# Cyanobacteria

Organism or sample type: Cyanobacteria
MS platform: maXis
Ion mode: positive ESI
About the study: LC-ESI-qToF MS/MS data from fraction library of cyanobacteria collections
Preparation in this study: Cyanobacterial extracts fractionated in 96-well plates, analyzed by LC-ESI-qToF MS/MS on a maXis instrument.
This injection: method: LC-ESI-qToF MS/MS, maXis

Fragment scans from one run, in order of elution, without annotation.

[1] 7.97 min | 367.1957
-----
367.1936/100.00
299.1939/20.41
327.2288/15.70
329.2457/11.11
300.2031/10.02
97.9679/9.30
365.2642/8.81
334.2742/7.61
336.3187/7.61
365.1668/7.61
135.0825/7.24
173.1527/6.76
202.0481/6.64
145.0347/6.28
163.1253/6.28
307.2370/6.16
177.1086/6.04
343.8941/5.92
293.1824/5.80
350.2603/5.80
179.0663/5.68
223.1619/5.68
-----

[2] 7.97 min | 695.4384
-----
367.1936/100.00
368.1974/39.36
371.1568/19.14
369.2043/16.28
192.0501/15.92
371.1848/15.38
281.2364/11.45
368.2603/10.74
413.2687/10.55
615.4318/10.38
302.0300/9.30
226.9507/8.59
373.2066/8.59
693.4409/8.41
407.1057/8.05
632.4031/8.05
692.3635/8.05
267.0905/7.87
311.2900/7.87
377.2747/7.87
198.9623/7.69
317.0399/7.69
-----

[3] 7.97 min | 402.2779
-----
402.2754/100.00
325.1997/10.05
212.1636/9.51
293.1688/9.51
361.1652/9.51
313.2912/8.96
399.2644/8.96
210.1132/8.78
205.2090/8.59
299.1867/8.59
317.1958/8.59
369.1890/8.59
343.1859/8.23
355.0255/8.23
68.9184/8.04
115.0536/8.04
317.1462/7.68
170.1074/7.50
131.0489/7.31
311.2829/7.31
163.0008/7.13
177.0822/6.95
-----

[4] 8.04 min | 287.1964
-----
287.1963/100.00
244.2344/31.68
243.2337/15.57
237.1134/5.52
245.2329/5.14
263.2697/5.14
227.0289/4.68
144.0991/4.37
126.1405/4.30
180.1037/4.07
199.0944/4.07
137.0792/3.91
285.0958/3.91
175.1226/3.84
111.1193/3.76
226.2269/3.76
285.2521/3.76
100.0512/3.68
148.8489/3.68
227.1069/3.68
284.7621/3.61
123.1144/3.53
-----

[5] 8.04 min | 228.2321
-----
228.2317/100.00
186.9527/12.92
209.0848/10.45
224.1533/7.98
196.2097/7.84
196.1261/7.55
198.0652/7.11
223.1056/6.68
148.0753/6.38
191.1467/6.24
124.1190/6.09
195.1421/5.95
95.0775/5.51
210.2231/5.37
155.0159/5.22
-----

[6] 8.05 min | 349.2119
-----
349.2099/100.00
309.1533/10.72
333.2761/8.73
167.0378/5.98
221.1154/5.88
116.1064/5.69
306.2334/5.31
207.1382/5.12
347.1485/5.12
287.2764/4.93
108.0816/4.74
171.8798/4.65
315.2707/4.46
109.0666/4.36
156.1404/4.36
307.2513/4.36
309.1905/4.36
334.2818/4.27
160.1297/4.17
181.0612/4.08
281.1765/4.08
49.9716/3.99
-----

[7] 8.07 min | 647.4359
-----
343.1951/100.00
344.1975/25.78
361.2031/10.80
343.2502/7.54
349.2213/3.69
645.4153/3.58
345.1967/3.15
312.7035/3.04
379.1639/3.04
511.2036/3.04
154.0806/2.93
341.2032/2.82
421.2576/2.82
475.2787/2.77
246.1455/2.66
312.1934/2.61
168.0811/2.55
177.1185/2.55
497.2782/2.55
222.1109/2.50
257.1475/2.44
331.1924/2.44
-----

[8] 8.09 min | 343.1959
-----
343.1924/100.00
299.1352/12.02
153.0204/11.88
341.1833/10.41
276.1531/8.65
193.0527/8.50
197.0720/8.36
185.1346/8.06
327.2848/7.77
247.1017/7.62
112.9985/7.48
183.0321/7.33
195.1183/7.33
263.1856/7.33
107.0844/7.18
169.1199/7.18
171.0377/7.04
191.1411/7.04
245.2282/7.04
275.1057/6.89
340.1767/6.89
69.9732/6.74
-----

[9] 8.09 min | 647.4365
-----
343.1943/100.00
344.1967/29.69
361.2057/11.31
647.4356/8.81
345.1967/4.88
249.3091/3.99
285.1013/3.60
644.4217/3.53
357.1748/3.41
191.1383/3.21
185.1491/3.15
329.1020/3.15
194.1215/3.09
577.2986/3.02
121.0976/2.96
177.0928/2.96
213.1621/2.96
161.1335/2.89
284.0403/2.89
346.2234/2.89
195.0655/2.83
362.2118/2.83
-----

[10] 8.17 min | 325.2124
-----
325.2115/100.00
281.1790/12.76
319.1937/8.83
271.2115/5.61
262.2019/5.41
282.1812/5.35
323.2344/5.15
280.7238/4.83
300.1903/4.57
323.1509/4.38
289.2263/4.25
286.2857/4.12
280.2131/4.06
179.1063/3.74
299.1880/3.67
157.1219/3.61
181.1122/3.61
103.0749/3.54
181.1613/3.54
163.1510/3.48
169.1874/3.48
178.0690/3.35
-----

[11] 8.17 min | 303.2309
-----
303.2271/100.00
259.2417/48.24
287.2364/18.04
221.1534/16.27
301.1714/14.04
243.2325/13.56
177.1611/11.68
175.1491/9.08
260.2495/9.08
281.1799/8.61
301.1270/8.61
149.1396/7.90
125.1344/7.20
299.1899/7.07
190.1693/6.60
280.2115/6.37
281.2168/6.37
121.1000/6.25
203.1445/6.25
262.2079/6.25
261.1042/6.13
282.7106/6.13
-----

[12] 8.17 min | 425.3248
-----
425.3253/100.00
319.1942/17.47
179.0660/14.89
325.2088/13.70
281.1801/11.99
327.2276/11.65
383.1819/10.96
169.1071/9.42
271.2147/9.08
406.2834/8.91
294.1856/8.73
260.1821/8.22
138.0925/8.05
143.0214/8.05
180.0718/8.05
207.1669/7.88
222.1940/7.88
273.1848/7.88
311.1746/7.88
365.2384/7.88
393.3070/7.88
221.0831/7.70
-----

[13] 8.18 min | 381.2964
-----
381.2972/100.00
379.2819/14.40
299.1514/9.48
317.1595/8.87
379.0246/7.26
299.1940/7.14
379.3372/6.90
137.0350/6.65
191.0175/6.52
293.2033/6.40
334.1692/6.40
126.9712/6.16
340.2265/6.16
184.9896/5.91
195.0129/5.79
96.9992/5.66
360.1821/5.54
301.6708/5.42
341.1064/5.42
301.1462/5.29
304.2586/5.29
311.1834/5.29
-----

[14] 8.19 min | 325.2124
-----
325.2115/100.00
299.1892/8.78
262.2091/5.11
289.7206/3.53
317.2104/3.18
281.1791/3.15
263.2337/3.08
285.2831/3.08
271.7118/3.01
243.2329/2.97
245.2292/2.90
264.2362/2.73
301.8264/2.17
262.7091/1.96
280.2215/1.96
323.0181/1.96
284.1446/1.92
253.1136/1.89
282.1825/1.89
107.0845/1.85
271.2638/1.85
213.1884/1.78
-----

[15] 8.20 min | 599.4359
-----
319.1953/100.00
337.2036/32.08
338.2066/24.88
599.4312/21.75
320.1967/15.03
597.3693/12.52
162.0825/9.70
596.2983/9.55
339.1903/9.23
281.1133/8.76
335.1922/8.61
310.2063/8.14
335.2433/7.98
159.8000/7.67
325.2225/7.67
338.1465/7.67
215.1398/7.35
596.4144/7.35
378.1920/7.04
316.2789/6.88
303.2214/6.57
163.1077/6.41
-----

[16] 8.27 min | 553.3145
-----
553.3123/100.00
551.3550/10.66
481.8183/6.26
135.0734/5.60
550.6166/5.60
215.0728/5.49
375.2139/5.49
339.1758/5.38
161.0529/5.27
516.2426/5.16
202.0626/5.05
268.0154/4.94
410.8211/4.83
516.3330/4.83
309.8770/4.72
198.9317/4.61
310.1047/4.61
551.2630/4.61
326.8281/4.50
511.8250/4.50
104.0622/4.39
245.0882/4.39
-----

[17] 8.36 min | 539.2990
-----
539.2960/100.00
265.9641/16.24
531.2682/14.66
535.3450/10.60
336.9252/9.95
474.8017/9.16
467.1978/8.12
194.0552/6.68
222.9749/6.68
223.1295/6.54
537.3423/6.54
396.2490/6.28
417.2804/6.28
491.2520/6.15
537.5899/6.15
339.2783/6.02
482.7754/5.89
505.1739/5.89
385.1752/5.76
462.1375/5.76
405.2691/5.63
476.7031/5.63
-----

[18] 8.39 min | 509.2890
-----
509.2872/100.00
507.3301/14.89
192.1219/4.48
497.1847/3.86
472.2374/3.79
198.9680/3.59
507.0583/3.59
437.4095/3.52
466.2921/3.52
159.1112/3.45
191.0943/3.38
226.9437/3.31
122.0954/3.17
407.2182/3.17
507.4349/3.10
241.2118/3.03
371.2723/3.03
157.0194/2.96
373.2653/2.96
216.0836/2.90
396.7400/2.90
469.2536/2.90
-----

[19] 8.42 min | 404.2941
-----
404.2908/100.00
402.3422/15.15
243.2201/7.45
141.1069/6.55
147.1159/6.42
320.1662/6.42
338.1499/6.42
122.0978/6.29
135.0780/6.29
190.1248/6.03
257.2177/6.03
319.1999/6.03
365.7213/6.03
131.0844/5.91
95.0858/5.78
126.9823/5.65
187.1150/5.65
189.1597/5.65
364.0638/5.52
240.1189/5.39
361.8078/5.26
307.1919/5.14
-----

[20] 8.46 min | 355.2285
-----
355.2293/100.00
288.9192/16.91
353.2672/7.70
335.2961/7.22
331.3076/6.82
295.1970/5.24
313.2878/5.24
343.2012/4.84
205.1182/4.44
245.1194/4.44
287.1316/4.36
126.1361/4.28
227.2240/4.21
325.1752/4.21
336.2843/4.13
127.0811/4.05
164.0700/4.05
220.9313/3.97
125.0944/3.89
235.2010/3.89
317.2141/3.89
209.0591/3.81
-----

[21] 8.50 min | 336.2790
-----
336.2768/100.00
178.1268/16.04
187.1359/12.50
205.1550/7.31
149.0918/6.49
327.2452/6.49
149.9874/6.37
314.1338/6.37
333.2999/6.25
196.1385/6.13
326.2703/6.13
112.9869/6.02
221.1419/6.02
249.7304/5.66
313.2138/5.54
299.2894/5.43
265.9711/5.19
317.3042/5.19
119.0846/5.07
301.1764/5.07
167.0583/4.95
281.1831/4.95
-----

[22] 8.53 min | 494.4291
-----
336.2768/100.00
336.7805/49.56
337.2787/20.03
178.1309/17.71
224.1519/16.82
281.2128/16.64
343.2488/16.46
189.1378/15.92
355.2526/11.99
373.2578/11.63
299.3074/10.74
179.1274/10.55
408.2271/10.38
165.1269/10.20
187.1328/9.48
274.1823/9.48
337.7723/9.48
307.0803/9.12
429.2895/9.12
199.1169/8.94
131.0034/8.76
381.3061/8.76
-----

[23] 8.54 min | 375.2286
-----
375.2258/100.00
156.1353/13.12
373.3307/10.06
74.1081/7.73
109.0998/7.73
137.0582/7.43
187.1504/7.43
298.3165/7.14
328.1315/7.14
357.2792/7.14
141.0714/6.56
341.3156/6.56
285.2155/6.41
236.1968/6.27
147.1178/6.12
237.0724/6.12
324.7263/6.12
335.1919/6.12
373.1115/6.12
166.0847/5.98
357.7872/5.98
336.2750/5.83
-----

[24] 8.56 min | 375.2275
-----
375.2274/100.00
156.1393/10.29
373.2314/6.29
311.1917/6.18
294.0828/5.85
199.1280/5.63
245.1035/5.63
331.2617/5.63
317.2774/5.53
349.2108/5.42
356.6774/5.42
332.2895/5.31
160.9996/5.20
373.1138/5.20
333.7831/5.09
356.2340/4.88
152.8650/4.77
222.9390/4.77
288.9197/4.77
318.1962/4.77
357.2979/4.77
317.8590/4.66
-----

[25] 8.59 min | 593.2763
-----
593.2753/100.00
591.3690/15.53
533.2479/15.39
534.2574/14.23
590.4010/9.83
460.8974/8.15
235.9736/7.89
300.2413/7.89
505.2169/7.50
80.8941/7.24
525.2867/7.24
385.1711/7.12
462.2412/6.60
472.2118/6.47
441.2560/6.21
561.2917/6.21
155.0506/6.08
287.0909/6.08
310.2132/6.08
320.8593/6.08
539.2845/6.08
317.1784/5.95
-----

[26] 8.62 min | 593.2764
-----
593.2769/100.00
533.2501/14.98
534.2551/13.68
591.4310/9.24
525.2894/6.74
551.4406/6.56
235.7964/5.91
565.2595/5.91
219.0870/5.64
460.2245/5.64
432.2451/5.27
243.1168/5.18
295.1963/5.08
424.3392/4.99
463.2333/4.99
355.1422/4.90
275.1785/4.62
562.2758/4.62
409.2573/4.53
454.7908/4.53
336.2424/4.44
409.8978/4.44
-----

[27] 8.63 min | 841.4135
-----
452.1712/100.00
454.1705/67.24
172.1157/54.98
453.1720/36.30
456.1618/17.22
268.0544/13.33
337.1408/12.96
247.0732/12.78
281.0632/11.11
456.3243/11.11
250.0825/10.19
313.2246/10.19
265.9666/9.81
797.3933/9.63
249.0746/9.26
371.1691/9.08
276.8748/8.70
598.4825/8.70
800.7689/8.70
158.9658/8.52
455.1691/8.52
573.1035/8.52
-----

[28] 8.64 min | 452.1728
-----
452.1705/100.00
247.0771/15.61
172.1145/14.44
116.0536/12.34
339.2832/9.45
399.7348/8.53
349.2391/8.27
293.1808/7.35
307.2442/7.35
309.1834/7.09
315.2142/7.09
413.2662/7.09
433.3028/6.96
429.2853/6.82
412.1288/6.70
450.2263/6.56
235.7657/6.43
120.9094/6.30
249.0792/6.30
306.2543/6.30
286.1239/6.17
385.4562/6.04
-----

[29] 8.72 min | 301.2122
-----
301.2109/100.00
258.2502/35.13
240.2380/20.08
257.2502/14.03
140.1534/7.59
299.2178/7.34
95.0838/6.82
171.1734/6.56
191.1851/6.56
241.2443/6.56
150.1703/6.43
170.1983/6.43
141.1637/5.92
222.2294/5.92
296.2028/5.92
260.7247/5.79
259.2603/5.66
258.0994/5.15
258.0642/5.02
258.2976/4.89
239.2376/4.63
299.3125/4.50
-----

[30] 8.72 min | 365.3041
-----
365.3025/100.00
363.1561/3.33
191.1273/3.09
208.0529/3.09
352.7307/3.09
275.1982/3.03
297.1078/2.91
234.0088/2.85
329.9221/2.80
164.1539/2.68
226.9509/2.68
301.2092/2.68
306.2124/2.62
95.0858/2.56
215.1805/2.56
111.1162/2.50
217.1880/2.50
306.1583/2.50
141.0620/2.38
269.2253/2.38
292.8215/2.38
295.1932/2.26
-----

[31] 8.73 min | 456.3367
-----
456.3428/100.00
288.1397/25.66
426.3251/16.31
289.1427/13.71
400.3756/6.85
435.4638/6.38
161.0830/6.03
301.2061/5.79
358.1977/5.32
215.1776/5.20
284.0237/5.20
395.1995/5.08
415.1930/5.08
453.2723/5.08
284.2115/4.85
366.3305/4.85
413.2366/4.73
223.1026/4.61
191.0888/4.49
453.3401/4.49
239.1854/4.37
240.1705/4.37
-----

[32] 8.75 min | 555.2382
-----
301.2115/100.00
555.2347/23.30
302.2129/18.10
537.2219/6.23
553.2556/4.06
295.1926/3.66
285.2224/2.50
-----

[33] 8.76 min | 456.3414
-----
456.3436/100.00
288.1387/19.18
426.3374/4.29
453.3201/2.07
290.1360/1.92
358.3071/1.83
157.1317/1.56
260.9305/1.56
424.3087/1.56
413.2658/1.44
289.1419/1.39
427.3362/1.36
182.1205/1.29
233.1572/1.27
295.2241/1.27
454.2930/1.24
185.1302/1.22
286.1349/1.22
453.2121/1.22
118.9066/1.19
411.4464/1.19
97.0992/1.17
-----

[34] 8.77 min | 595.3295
-----
595.3276/100.00
567.2949/13.62
295.1928/11.68
551.2983/8.98
301.2085/6.94
552.3116/6.17
551.4299/6.07
479.2463/5.46
523.3008/5.26
577.3103/5.00
567.3292/4.49
313.2033/4.39
296.2020/4.34
568.2844/4.13
465.2186/4.08
493.2555/3.93
467.2787/3.72
593.2307/3.72
480.2483/3.32
592.5178/3.21
314.2125/3.06
566.2866/3.06
-----

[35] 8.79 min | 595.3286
-----
595.3246/100.00
551.2952/17.31
551.4323/13.13
296.2010/12.99
567.3358/12.52
235.1316/11.29
295.1959/11.13
313.2066/10.05
301.2139/9.43
239.2501/9.12
340.1402/8.65
109.1040/8.34
313.1682/8.34
494.2693/8.34
314.2039/8.19
578.3610/8.19
572.4460/8.04
236.1204/7.73
301.1144/7.73
305.1756/7.73
184.8893/7.42
267.2274/7.42
-----

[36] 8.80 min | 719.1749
-----
719.1730/100.00
358.0788/63.96
360.0818/55.08
717.1699/40.89
113.0414/36.43
130.0677/24.29
361.0854/22.88
358.3102/21.86
359.0924/19.84
162.0368/14.37
301.2091/13.77
193.0804/11.74
129.0743/11.54
561.2869/11.54
106.0716/11.33
350.1526/11.33
367.2912/10.53
182.0641/9.92
483.1251/9.92
114.0463/9.52
326.1097/9.52
359.3146/9.52
-----

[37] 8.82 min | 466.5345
-----
466.5341/100.00
368.1653/7.64
303.1591/7.10
450.4002/6.84
464.3093/6.03
456.8560/5.90
244.0549/5.76
341.2204/5.76
441.2102/5.76
463.2937/5.76
249.1806/5.63
425.2171/5.63
423.1880/5.36
403.9681/5.23
463.7716/5.23
247.0770/5.09
222.1555/4.96
441.3398/4.96
268.2990/4.82
335.2906/4.82
135.0040/4.69
463.3473/4.02
-----

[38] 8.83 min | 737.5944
-----
380.2910/100.00
381.2936/45.04
382.2974/19.93
158.9648/8.48
560.4907/7.54
227.1760/7.38
377.1323/7.38
416.0513/7.38
334.1249/7.22
354.8835/7.22
430.0860/7.06
437.0646/7.06
616.7269/7.06
379.9357/6.91
385.2221/6.91
463.3148/6.91
492.3158/6.91
699.5417/6.91
735.4415/6.91
299.1871/6.75
373.1696/6.75
226.9475/6.59
-----

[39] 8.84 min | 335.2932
-----
335.2925/100.00
333.2738/24.91
267.2405/9.61
333.3244/9.61
135.1151/9.28
313.2564/9.12
172.8990/8.96
294.1105/8.96
207.1383/8.63
283.1032/8.47
294.0662/7.98
189.1352/7.82
295.1993/7.82
254.1025/7.65
149.1336/7.49
229.8747/7.33
147.0624/7.17
177.1677/7.17
333.3802/7.17
165.1731/7.00
173.1530/7.00
246.1675/7.00
-----

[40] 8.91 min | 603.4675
-----
321.2098/100.00
339.2204/72.17
322.2115/34.23
340.2238/31.88
323.2103/13.43
357.2283/6.90
443.3568/6.90
535.2554/6.90
143.0878/6.52
275.2146/6.40
357.2979/6.40
171.1447/6.28
514.3535/6.28
173.0899/6.16
387.7296/6.03
163.1067/5.91
284.0906/5.91
110.9733/5.79
207.1008/5.79
376.1932/5.79
332.3739/5.66
189.0857/5.54
-----

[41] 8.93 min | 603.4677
-----
321.2094/100.00
339.2189/38.55
603.4690/27.98
322.2104/13.57
341.2337/8.91
340.2259/8.50
519.2401/7.77
110.9788/7.46
336.2313/7.15
535.2654/7.15
601.3972/6.63
168.0785/6.43
215.1134/5.49
601.5438/5.49
533.2470/5.39
321.1249/5.29
255.2107/4.87
319.2375/4.87
323.2970/4.87
139.1093/4.77
327.2202/4.77
351.2111/4.66
-----

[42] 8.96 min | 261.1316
-----
261.1316/100.00
259.1079/8.94
160.0569/5.96
259.2747/5.77
220.1107/5.48
223.1001/5.00
185.0954/4.90
233.1242/4.81
233.9241/4.61
259.0853/4.61
177.1197/4.52
143.0311/4.23
199.1313/4.23
215.0117/4.23
156.9924/3.65
169.9729/3.65
164.9406/3.56
259.1501/3.56
239.1397/3.46
133.1032/3.37
-----

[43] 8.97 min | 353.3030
-----
353.3028/100.00
321.2089/10.44
351.1985/8.44
331.2960/6.99
351.2820/6.81
282.9652/5.54
351.3596/5.44
226.9473/5.17
351.1611/4.90
121.1001/4.81
227.0532/4.81
349.2785/4.72
142.0686/4.63
310.0558/4.54
324.3210/4.54
335.8232/4.54
153.8339/4.45
168.0323/4.45
158.8907/4.27
158.9635/4.17
208.8578/4.17
328.0996/4.08
-----

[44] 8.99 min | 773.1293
-----
773.1287/100.00
771.1318/37.57
771.4791/28.74
226.9491/27.10
380.0683/20.53
302.1490/17.04
285.1487/14.37
414.0525/14.37
382.0642/13.96
416.0522/12.32
605.4312/10.68
754.4571/10.68
158.9648/10.27
353.2994/10.06
415.0497/9.86
430.9046/9.86
158.0163/9.65
228.9583/9.65
275.0994/9.65
441.3116/9.65
176.1197/9.24
384.0686/9.24
-----

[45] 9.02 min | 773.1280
-----
773.1275/100.00
771.1266/35.62
771.4825/17.46
226.9508/16.39
754.4688/13.89
416.0495/13.18
430.9119/12.59
771.5913/11.29
334.1302/9.62
702.8615/9.03
691.4175/7.96
368.2865/7.84
166.0671/7.36
414.0585/7.13
116.0679/6.77
362.9292/6.77
415.0372/6.29
160.0116/5.94
336.1406/5.94
457.2691/5.94
771.3149/5.94
123.1124/5.82
-----

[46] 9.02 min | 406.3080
-----
406.3091/100.00
123.1168/10.74
360.3486/10.74
245.1320/9.74
321.2181/9.74
398.3002/9.74
404.2576/9.34
250.1525/8.95
314.7908/8.95
332.2766/8.95
339.2240/8.15
359.1783/7.75
240.1687/7.56
316.0845/7.35
145.0637/7.16
327.2278/6.96
349.1595/6.96
-----

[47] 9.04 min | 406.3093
-----
406.3085/100.00
321.2097/27.64
339.2234/12.95
403.2444/11.53
215.0990/8.84
345.8203/8.69
366.8682/8.69
166.0926/8.06
321.2607/8.06
384.2852/8.06
109.1020/7.58
403.3306/7.58
252.8762/7.43
213.1681/6.95
222.9988/6.95
236.9991/6.95
323.1720/6.95
340.2239/6.79
194.0968/6.63
254.0644/6.63
404.2745/6.63
327.2312/6.48
-----

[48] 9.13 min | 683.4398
-----
353.3025/100.00
683.4320/38.65
354.3051/15.55
618.4677/11.98
613.3275/10.50
354.1564/9.88
247.1301/9.66
355.3170/9.66
679.4562/9.66
241.1626/9.45
443.1813/9.45
144.0992/8.83
415.2662/8.40
195.1129/8.19
234.0242/8.19
271.1393/8.19
456.7581/8.19
493.1904/8.19
551.0833/8.19
353.2357/7.98
400.2166/7.98
436.1995/7.98
-----

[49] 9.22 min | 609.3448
-----
609.3403/100.00
607.4235/16.78
438.7217/11.25
581.3523/10.53
305.9129/10.36
493.2562/9.47
607.2993/9.47
291.0226/9.28
606.4329/9.28
606.3749/9.11
200.9510/8.75
201.0497/8.75
226.9569/8.75
607.3881/8.39
577.3517/8.22
298.9390/8.04
406.9211/8.04
537.2908/8.04
233.1084/7.86
565.3279/7.68
405.1805/7.50
592.3676/7.50
-----

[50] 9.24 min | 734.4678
-----
716.4531/100.00
717.4609/61.04
734.4598/30.03
684.4272/24.04
718.4640/15.21
685.4349/13.09
654.4178/12.50
652.4033/12.21
686.4411/11.92
653.3893/10.27
194.0992/9.20
666.4255/8.23
272.1491/8.04
226.9461/6.49
259.1298/6.40
634.3925/6.20
212.1557/6.10
140.0497/5.91
279.1642/5.81
720.4554/5.81
252.8789/5.72
462.3165/5.72
-----

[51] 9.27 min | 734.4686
-----
716.4556/100.00
717.4603/37.72
684.4318/30.64
734.4661/19.75
340.2086/10.63
226.9599/10.13
685.4280/9.88
730.5042/8.86
466.7780/8.23
183.1425/7.85
158.9632/7.72
731.4556/7.72
147.1216/7.47
288.9215/7.47
522.3630/7.47
206.0997/7.34
595.6907/6.96
149.0942/6.71
237.2195/6.71
224.0995/6.46
498.2904/6.46
716.7267/6.33
-----

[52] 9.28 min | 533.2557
-----
533.2524/100.00
505.2603/19.30
461.2720/15.60
531.3309/14.43
459.2153/9.73
462.2654/9.73
514.3582/9.23
531.3682/9.06
530.4041/8.89
509.3242/8.72
339.1314/8.22
525.7271/8.22
436.2586/8.06
506.2633/8.06
306.1567/7.89
186.0955/7.55
441.1179/7.55
157.0993/7.39
267.0484/7.05
445.2280/7.05
511.0774/7.05
155.0926/6.88
-----

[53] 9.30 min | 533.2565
-----
533.2538/100.00
505.2628/16.32
530.3721/9.50
506.2493/7.48
505.2310/6.14
531.1485/5.66
504.2235/5.28
480.2638/5.18
230.9621/5.09
338.2926/4.99
529.8318/4.90
433.2488/4.70
475.2460/4.70
137.0908/4.61
531.7083/4.42
316.2503/4.32
513.3115/4.32
445.2151/4.13
446.2154/4.13
530.3406/4.13
389.2635/4.03
417.3288/3.93
-----

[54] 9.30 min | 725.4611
-----
725.4575/100.00
226.9509/14.66
183.0590/13.16
299.1409/12.60
722.3589/10.53
255.1230/10.15
257.2208/10.15
722.4713/10.15
158.9707/9.77
263.1727/9.77
447.2628/9.40
314.8503/9.21
217.0824/9.02
228.1487/9.02
626.0084/8.83
296.1309/8.65
277.0501/8.27
315.2036/8.27
362.9270/8.27
673.3193/8.27
227.0893/8.08
719.3559/8.08
-----

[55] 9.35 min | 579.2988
-----
579.2952/100.00
561.2870/22.60
562.2844/17.16
460.2272/9.80
577.4099/9.50
533.2554/9.12
461.2331/8.73
563.2935/6.88
576.3812/6.40
476.2467/6.21
462.2379/6.02
532.8151/6.02
559.4233/5.62
243.0818/5.53
435.2231/5.33
223.2097/5.04
536.2430/4.95
551.2717/4.95
449.3489/4.85
224.1056/4.75
464.2661/4.75
182.8895/4.66
-----

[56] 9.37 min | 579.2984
-----
579.2972/100.00
561.2851/9.65
533.2589/7.64
562.2872/6.77
523.3163/5.50
460.2256/4.69
462.2355/4.69
577.2746/4.56
463.2094/4.43
507.2715/4.36
576.4197/4.22
477.2564/4.16
306.9026/4.09
233.2120/3.96
242.9276/3.96
177.0903/3.89
461.2270/3.89
463.2549/3.55
449.2183/3.49
422.2346/3.42
559.4407/3.42
116.1150/3.35
-----

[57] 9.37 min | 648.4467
-----
648.4427/100.00
645.2556/14.44
238.1525/11.25
444.8882/10.83
277.1597/10.40
485.3983/10.19
438.3012/9.98
582.1390/9.77
349.1666/9.13
430.2222/8.92
577.8206/8.92
307.2130/8.70
355.2548/8.70
395.1721/8.70
201.1752/8.49
462.3142/8.49
646.2615/8.49
433.2244/8.07
442.8629/8.07
412.2099/7.86
428.3006/7.86
513.1857/7.86
-----

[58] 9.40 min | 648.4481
-----
648.4434/100.00
645.4178/18.25
645.2932/14.42
201.0679/10.13
442.8640/9.20
645.3669/9.20
311.2095/8.13
467.6902/8.13
646.3908/8.13
294.9404/7.98
428.2947/7.82
378.2732/7.67
177.0611/7.51
420.2126/7.51
462.2871/7.36
646.2804/7.36
558.3721/7.06
568.9895/7.06
360.0648/6.90
371.1192/6.90
448.9019/6.90
419.3114/6.60
-----

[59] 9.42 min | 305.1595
-----
305.1556/100.00
303.1399/9.25
303.1060/9.14
193.1553/5.67
195.2103/5.57
303.2493/4.77
238.9118/4.57
303.2213/4.57
282.1187/4.47
117.1037/4.17
173.1059/4.17
193.1221/3.98
283.8731/3.78
159.0789/3.58
-----

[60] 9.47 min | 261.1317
-----
261.1316/100.00
259.0806/9.80
199.0974/4.82
194.9379/4.51
259.2794/4.36
147.0094/3.67
190.9763/3.29
259.1142/3.29
219.0930/3.21
258.1860/3.21
226.9841/3.06
109.1020/2.91
169.1227/2.91
221.1304/2.91
85.0893/2.83
189.1653/2.83
220.0928/2.75
242.1311/2.75
-----

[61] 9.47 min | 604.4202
-----
604.4152/100.00
601.5200/12.13
354.2203/8.51
600.5441/8.26
161.1413/8.00
222.1407/7.61
299.9106/7.48
245.1413/7.10
597.4901/7.10
601.3638/6.84
449.2649/6.71
265.9667/6.32
204.8105/5.81
223.1474/5.81
233.1969/5.29
469.9357/5.29
468.5561/5.16
565.3261/5.16
387.2796/5.03
186.0061/4.90
316.9625/4.90
442.5365/4.90
-----

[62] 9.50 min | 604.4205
-----
604.4173/100.00
226.9503/17.97
404.9131/14.50
601.3628/14.28
200.1155/12.77
428.8574/11.69
401.9375/11.25
562.9442/11.04
255.1476/10.82
265.9507/10.82
264.9553/10.17
121.0979/9.95
262.9348/9.95
601.6377/9.52
184.8869/9.31
258.2470/9.31
400.8066/9.31
491.3629/9.31
601.5156/9.31
285.0616/9.09
370.2440/9.09
568.2785/9.09
-----

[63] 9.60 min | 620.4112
-----
620.4103/100.00
618.4268/22.12
226.9480/14.44
617.4031/14.26
617.9236/14.07
617.3131/11.88
258.2883/10.42
587.2693/10.24
105.0737/9.87
316.8597/9.69
328.8966/9.51
609.4277/9.51
295.1833/9.33
600.5197/9.33
363.9350/8.96
483.2698/8.96
581.0833/8.96
618.5157/8.96
245.1225/8.78
166.0927/8.41
263.1147/8.41
303.1557/8.41
-----
